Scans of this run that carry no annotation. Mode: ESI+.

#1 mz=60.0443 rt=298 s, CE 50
60.0443 (10000)
43.0178 (3904)

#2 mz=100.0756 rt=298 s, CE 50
100.0757 (10000)
44.7551 (3301)

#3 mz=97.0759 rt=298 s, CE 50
97.0761 (10000)
82.6240 (3267)
58.2122 (3164)
48.5455 (2913)

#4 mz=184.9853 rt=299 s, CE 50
62.0337 (10000)
89.1197 (9678)
99.5668 (8726)
42.1152 (8335)
103.5269 (8047)
137.2713 (7490)
64.7314 (7417)
68.9583 (7207)

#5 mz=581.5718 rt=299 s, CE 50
228.4074 (10000)
507.8882 (2278)
376.6410 (2098)
483.9070 (1803)
121.4126 (1753)
107.6976 (1729)

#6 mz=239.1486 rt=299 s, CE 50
228.4305 (10000)
228.4009 (6646)
138.0865 (5029)
116.0698 (4431)
65.9500 (4155)

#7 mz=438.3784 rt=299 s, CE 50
228.4230 (10000)
264.7017 (3027)
54.2398 (2683)

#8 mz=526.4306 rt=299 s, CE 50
228.4318 (10000)
228.3990 (6050)
161.3190 (1218)
76.2597 (1132)
76.4556 (1108)

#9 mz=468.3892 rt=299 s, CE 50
228.4163 (10000)
74.9156 (4475)
460.7744 (3992)
164.5592 (3896)
141.2392 (3833)
129.2632 (3770)
94.6184 (3694)
53.1930 (3540)

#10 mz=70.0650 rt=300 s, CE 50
70.0650 (10000)
60.4092 (402)

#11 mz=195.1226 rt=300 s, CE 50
131.1220 (10000)
115.0646 (9609)
60.7568 (9053)
99.5789 (9053)
65.7685 (7856)

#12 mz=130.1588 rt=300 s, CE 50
84.0441 (10000)
84.0809 (6216)
61.2286 (1910)
108.4164 (1749)
102.8351 (1671)

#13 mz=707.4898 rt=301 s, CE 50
584.9117 (10000)
206.1068 (8804)
292.2120 (6836)
316.9693 (6675)

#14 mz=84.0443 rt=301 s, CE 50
84.0444 (10000)
52.2630 (8328)

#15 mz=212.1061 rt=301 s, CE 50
60.0745 (10000)
55.0440 (8857)
185.8885 (8110)
190.4929 (7480)

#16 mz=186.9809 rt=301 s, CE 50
55.4334 (10000)
174.7400 (9800)
136.6489 (9429)
44.8026 (9185)
70.4521 (8862)
45.5094 (8794)
45.2789 (8618)
109.4411 (7842)

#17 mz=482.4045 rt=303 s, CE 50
228.4156 (10000)
229.1008 (5244)
57.8614 (5166)
141.9235 (4875)

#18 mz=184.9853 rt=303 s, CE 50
49.9303 (10000)
81.7658 (9619)
167.6730 (9478)
61.3258 (9019)
57.6909 (8882)
172.3854 (8374)
45.9258 (8213)

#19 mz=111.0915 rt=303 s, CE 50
111.0918 (10000)
63.7173 (2849)

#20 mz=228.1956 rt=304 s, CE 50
74.5219 (10000)
78.9938 (8967)
115.9228 (8822)
120.6186 (8292)

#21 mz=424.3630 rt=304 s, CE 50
228.4290 (10000)
228.4043 (7373)
89.7425 (4573)
111.5439 (4521)
110.4320 (4390)
53.2943 (4343)
189.5620 (4089)

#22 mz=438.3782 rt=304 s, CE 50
228.4058 (10000)
228.4367 (4026)
112.4304 (2554)
73.3592 (2434)
95.5474 (2356)
95.0593 (2343)
131.3775 (2328)
55.7437 (2201)

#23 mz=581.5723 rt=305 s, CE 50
228.4196 (10000)
262.2253 (4153)
401.7902 (4038)
91.0240 (3701)
131.1924 (3555)
68.7791 (3521)
120.5360 (3472)

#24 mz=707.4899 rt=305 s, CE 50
228.4090 (10000)
94.6571 (1915)
75.7218 (1914)
142.4364 (1855)
84.4040 (1769)
104.5332 (1749)
77.6991 (1736)
98.9378 (1705)
74.2957 (1680)
144.6490 (1658)

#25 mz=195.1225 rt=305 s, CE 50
188.4233 (10000)
105.1154 (9829)
91.1451 (9731)
117.2055 (9683)
170.6629 (9565)
44.5869 (9170)

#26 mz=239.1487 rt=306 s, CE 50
228.4168 (10000)
127.8192 (5728)
174.0710 (5610)
65.8742 (5220)
77.6907 (5117)
117.1637 (5117)
103.4777 (5044)
186.5382 (4780)
165.8145 (4446)

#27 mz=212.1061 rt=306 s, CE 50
101.9653 (10000)
59.8351 (9561)
124.5542 (9331)
96.4314 (7974)
49.2422 (7915)

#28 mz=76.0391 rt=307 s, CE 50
42.9713 (10000)
71.0028 (9863)
51.3446 (9072)
40.4085 (8862)
70.6337 (8774)

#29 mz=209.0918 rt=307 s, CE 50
113.1610 (10000)

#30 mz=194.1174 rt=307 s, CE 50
45.4503 (10000)
93.0247 (8550)
62.9646 (8345)
189.1753 (8320)
63.7757 (8008)

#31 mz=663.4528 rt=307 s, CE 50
228.4194 (10000)
327.0781 (7993)
495.2630 (6079)
74.5353 (4304)
97.1147 (3870)

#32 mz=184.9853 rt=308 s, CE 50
130.5383 (10000)
156.1113 (9038)
79.4251 (8735)

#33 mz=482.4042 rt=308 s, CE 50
228.4053 (10000)
228.4360 (3286)
151.2616 (1799)
74.5117 (1785)
78.6473 (1713)
258.8997 (1693)
94.7901 (1666)
231.1149 (1567)

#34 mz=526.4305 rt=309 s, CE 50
228.4015 (10000)
228.4342 (8867)
86.8077 (1447)
73.7741 (1335)
95.8026 (1316)
73.8049 (1246)
64.8505 (1221)
111.0500 (1167)

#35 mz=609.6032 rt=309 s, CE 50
228.4040 (10000)
228.4354 (5713)
114.7753 (3071)
326.1720 (2615)
93.8669 (2479)
96.7318 (2347)
170.0409 (2336)

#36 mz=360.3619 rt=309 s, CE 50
228.4028 (10000)
228.4324 (6758)
95.6440 (4268)
174.5835 (4226)
73.5173 (3877)
66.2980 (3870)
137.1210 (3833)
79.5178 (3618)
53.7639 (3521)

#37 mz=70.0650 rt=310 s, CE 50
70.0650 (10000)
63.4104 (400)

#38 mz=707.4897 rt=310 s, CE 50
228.4282 (10000)
99.7936 (3560)
444.8234 (3530)
265.6877 (3247)
344.7751 (2939)
197.6306 (2898)
94.7077 (2832)
166.7959 (2603)

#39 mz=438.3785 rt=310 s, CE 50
228.4187 (10000)
371.5694 (2925)
50.0411 (2856)
177.4385 (2644)

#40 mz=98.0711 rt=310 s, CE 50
98.0717 (10000)
60.7786 (5781)
51.9870 (5215)
56.9397 (4976)

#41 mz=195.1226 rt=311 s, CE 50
138.0358 (10000)
155.7628 (9814)
51.0862 (9194)
73.1718 (9136)
51.2718 (9121)

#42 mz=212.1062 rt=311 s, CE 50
68.8118 (10000)
61.9175 (9248)
169.4352 (9111)
125.5389 (8823)
135.1643 (8311)
140.3771 (8291)
53.2062 (8276)
141.4558 (7988)

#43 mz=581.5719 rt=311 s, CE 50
119.0090 (10000)
101.1369 (9326)
282.2787 (9258)
533.8329 (8682)
398.0818 (8491)
115.9679 (8022)

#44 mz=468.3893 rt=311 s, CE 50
339.0545 (10000)
298.0867 (9556)
153.8584 (9434)
156.0546 (8975)

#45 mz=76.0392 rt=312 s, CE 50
59.2751 (10000)
72.6801 (9092)

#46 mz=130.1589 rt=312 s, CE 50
84.0444 (10000)
84.0809 (5215)
42.0378 (1843)
40.9049 (1539)

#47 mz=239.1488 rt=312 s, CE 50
139.8145 (10000)
69.8991 (9971)
86.9730 (9380)
117.8676 (9360)
99.1068 (8940)

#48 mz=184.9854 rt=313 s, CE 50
169.7655 (10000)
44.8382 (7358)

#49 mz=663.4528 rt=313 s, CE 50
228.4281 (10000)
228.4007 (9429)
495.2654 (7158)
88.7633 (4661)
180.6654 (4375)
195.4042 (4172)
97.2853 (4019)
288.6241 (3867)

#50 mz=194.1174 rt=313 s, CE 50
135.0438 (10000)
78.8936 (8525)
76.9921 (7568)
136.1321 (7256)
176.1828 (7192)

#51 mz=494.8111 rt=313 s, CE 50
359.4013 (10000)
407.2158 (9692)
302.0923 (8936)
80.0481 (8252)

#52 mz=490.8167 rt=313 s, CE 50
228.4030 (10000)
228.4346 (7300)
92.5085 (2401)
69.7692 (2269)
134.1460 (2207)
152.3618 (2166)
151.1322 (2081)

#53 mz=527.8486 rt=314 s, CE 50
228.4106 (10000)
473.5272 (2688)
94.4796 (2683)
63.8058 (2625)
118.4657 (2554)
120.6180 (2527)
96.2054 (2482)
191.6912 (2468)
64.7949 (2415)

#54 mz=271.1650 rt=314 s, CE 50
228.4091 (10000)
228.4396 (3035)
249.0033 (1515)
57.4183 (1406)
76.9855 (1375)
253.9821 (1312)

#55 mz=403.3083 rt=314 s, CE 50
228.4147 (10000)
80.2424 (3503)
153.3097 (3462)
311.6739 (3350)
264.5013 (3323)
242.8289 (3184)
271.4408 (3035)
91.1264 (3015)
107.6991 (2898)
99.4479 (2834)

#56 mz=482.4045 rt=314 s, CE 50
81.9286 (10000)
201.0674 (9277)
113.0716 (9126)
189.0927 (7588)
241.7515 (7539)

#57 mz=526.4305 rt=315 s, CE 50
455.2205 (10000)
275.0999 (9878)
352.9873 (9673)
239.1111 (7852)

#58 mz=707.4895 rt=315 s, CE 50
228.4179 (10000)
108.8387 (1482)
77.2220 (1436)
79.4174 (1418)
107.1708 (1277)
355.5078 (1261)
97.1735 (1249)

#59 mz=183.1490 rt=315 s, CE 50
118.1589 (10000)
59.4070 (9565)
123.5368 (9331)
116.4629 (9302)
69.3849 (9238)
61.5715 (8818)
61.4921 (8545)

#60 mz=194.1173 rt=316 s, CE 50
94.6020 (10000)
45.0335 (8345)
46.6198 (6284)
44.4831 (6147)

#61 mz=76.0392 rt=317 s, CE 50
51.9459 (10000)

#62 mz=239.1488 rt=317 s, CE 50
228.4075 (10000)
65.7009 (2639)
99.7241 (2477)
71.5284 (2361)
57.6191 (2340)
111.9475 (2334)
92.9065 (2289)

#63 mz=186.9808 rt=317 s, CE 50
89.5387 (10000)
47.1191 (9980)
155.8730 (9453)
80.9942 (8823)
164.6726 (8745)
49.6979 (8604)
60.9316 (8506)

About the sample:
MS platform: Thermo Orbitrap Exploris 240
Run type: blank
Sample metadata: material: Bacterial cells
Project: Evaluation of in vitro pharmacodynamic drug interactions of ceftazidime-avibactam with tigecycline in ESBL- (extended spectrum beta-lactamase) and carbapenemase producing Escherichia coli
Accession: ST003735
